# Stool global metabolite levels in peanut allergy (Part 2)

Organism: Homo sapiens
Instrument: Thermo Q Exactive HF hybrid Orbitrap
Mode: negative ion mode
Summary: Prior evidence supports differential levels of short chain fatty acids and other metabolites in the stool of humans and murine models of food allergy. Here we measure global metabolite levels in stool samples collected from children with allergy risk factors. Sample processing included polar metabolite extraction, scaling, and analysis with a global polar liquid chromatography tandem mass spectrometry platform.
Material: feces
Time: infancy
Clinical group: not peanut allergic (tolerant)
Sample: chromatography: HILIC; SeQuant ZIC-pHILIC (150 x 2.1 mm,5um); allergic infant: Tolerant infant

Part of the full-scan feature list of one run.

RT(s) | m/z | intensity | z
468 | 152.0017 | 5.7e4 | -
468 | 158.0817 | 5.2e4 | -
468 | 287.1505 | 5.0e4 | -
468 | 212.0172 | 4.1e4 | -
470 | 645.2363 | 2.8e5 | -
470 | 139.0216 | 2.6e5 | -
470 | 292.1038 | 2.6e5 | -
470 | 128.0089 | 2.2e5 | -
470 | 157.1227 | 2.1e5 | -
470 | 268.0822 | 2.0e5 | -
470 | 205.9935 | 1.8e5 | -
470 | 147.0655 | 1.6e5 | -
470 | 247.0936 | 1.2e5 | -
470 | 447.1771 | 1.2e5 | -
470 | 93.0337 | 1.2e5 | -
470 | 269.0416 | 1.1e5 | -
470 | 150.0166 | 8.3e4 | -
470 | 201.0877 | 7.7e4 | -
470 | 131.0706 | 6.1e4 | -
470 | 253.0927 | 6.0e4 | -
470 | 199.1697 | 5.7e4 | -
470 | 231.1233 | 5.6e4 | -
470 | 241.0827 | 5.3e4 | -
471 | 161.0329 | 2.4e5 | -
471 | 346.1044 | 2.1e5 | -
471 | 278.1243 | 2.0e5 | -
471 | 184.0972 | 1.8e5 | -
471 | 228.0274 | 1.7e5 | -
471 | 169.0171 | 1.6e5 | -
471 | 230.1027 | 1.6e5 | -
471 | 413.0986 | 1.5e5 | -
471 | 140.0476 | 1.4e5 | -
471 | 486.1824 | 1.4e5 | -
471 | 134.0484 | 1.2e5 | -
471 | 368.1560 | 1.1e5 | -
471 | 230.0668 | 1.1e5 | -
471 | 146.0450 | 9.7e4 | -
471 | 117.0185 | 9.6e4 | -
471 | 85.0283 | 7.4e4 | -
473 | 155.0091 | 3.0e5 | -
473 | 149.0449 | 2.9e5 | -
473 | 370.1142 | 2.9e5 | -
473 | 205.9909 | 1.9e5 | -
473 | 305.1047 | 1.9e5 | -
473 | 337.1202 | 1.8e5 | -
473 | 447.0633 | 1.8e5 | -
473 | 144.9747 | 1.7e5 | -
473 | 121.0400 | 1.3e5 | -
473 | 189.0399 | 1.1e5 | -
473 | 223.0331 | 1.1e5 | -
473 | 145.0136 | 9.3e4 | -
473 | 98.0239 | 5.2e4 | -
473 | 85.0275 | 4.5e4 | -
474 | 113.0344 | 1.7e5 | -
474 | 77.8104 | 1.2e5 | -
474 | 77.7540 | 1.0e5 | -
474 | 86.3617 | 8.7e4 | -
474 | 77.7848 | 5.7e4 | -
474 | 77.9416 | 5.6e4 | -
474 | 130.0503 | 4.8e4 | -
476 | 121.0287 | 1.9e5 | -
476 | 73.9993 | 1.3e5 | -
476 | 325.1021 | 6.1e4 | -
476 | 77.8099 | 5.2e4 | -
478 | 100.9846 | 2.8e5 | -
478 | 143.1070 | 2.5e5 | -
478 | 351.0752 | 2.3e5 | -
478 | 177.0398 | 2.0e5 | -
478 | 175.0240 | 2.0e5 | -
478 | 162.6062 | 1.7e5 | -
478 | 162.9798 | 1.7e5 | -
478 | 145.0466 | 1.3e5 | -
478 | 77.9394 | 5.3e4 | -
478 | 77.7436 | 5.1e4 | -
478 | 77.7807 | 4.5e4 | -
478 | 77.7983 | 4.2e4 | -
478 | 77.7682 | 4.0e4 | -
480 | 130.0601 | 3.0e5 | -
480 | 300.3476 | 2.5e5 | -
480 | 99.0440 | 1.9e5 | -
480 | 77.9370 | 1.7e5 | -
480 | 77.7999 | 8.7e4 | -
480 | 86.3575 | 7.8e4 | -
480 | 70.6906 | 7.4e4 | -
480 | 77.7544 | 7.1e4 | -
480 | 121.7760 | 6.9e4 | -
480 | 115.0391 | 6.5e4 | -
480 | 77.7765 | 6.4e4 | -
480 | 81.2630 | 6.0e4 | -
480 | 77.9343 | 6.0e4 | -
480 | 77.7944 | 5.8e4 | -
480 | 335.2266 | 5.7e4 | -
480 | 91.0389 | 4.8e4 | -
480 | 77.8664 | 4.8e4 | -
480 | 77.7174 | 4.7e4 | -
480 | 77.8316 | 4.3e4 | -
480 | 81.2678 | 4.2e4 | -
480 | 114.0550 | 4.2e4 | -
480 | 77.7300 | 3.9e4 | -
482 | 163.0920 | 2.4e5 | -
